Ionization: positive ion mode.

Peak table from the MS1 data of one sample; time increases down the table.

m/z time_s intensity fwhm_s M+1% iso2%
495.602 190 3.9e3 3 96 -
460.254 190 2.3e3 2 - -
742.894 190 2.0e3 3 49 -
204.105 190 3.1e3 2 - -
241.105 191 9.9e3 3 - -
249.918 191 2.2e3 25 - -
215.921 191 2.1e3 22 - -
863.608 191 5.0e3 2 - -
863.404 191 4.9e3 3 - -
864.008 191 3.9e3 2 - -
619.896 191 2.2e3 2 - -
864.210 191 2.2e3 3 - -
863.202 191 2.0e3 3 - -
239.966 192 9.9e3 2 - -
863.803 192 4.4e3 3 - -
271.920 192 2.5e3 3 - -
800.410 192 2.0e3 3 99 -
242.002 192 2.3e3 3 - -
188.069 192 2.5e3 4 - -
735.068 193 6.6e3 2 150 -
503.244 193 4.6e3 2 - -
503.785 193 8.2e3 3 - -
503.535 193 7.7e3 3 60 -
271.117 193 6.9e3 2 - -
671.377 193 4.5e3 3 - -
670.658 193 4.4e3 2 - -
472.341 193 3.0e3 2 - -
671.714 193 2.7e3 3 - -
504.289 193 2.3e3 2 - -
256.954 193 3.1e3 45 - -
921.236 193 3.0e3 2 - -
920.833 193 2.6e3 2 - -
378.847 193 2.3e3 2 60 -
567.767 193 2.2e3 3 - -
921.434 193 2.1e3 2 - -
274.968 194 3.2e3 7 - -
921.034 194 3.1e3 3 - -
952.454 194 2.8e3 2 - -
241.995 194 2.4e3 10 - -
952.249 194 2.3e3 2 - -
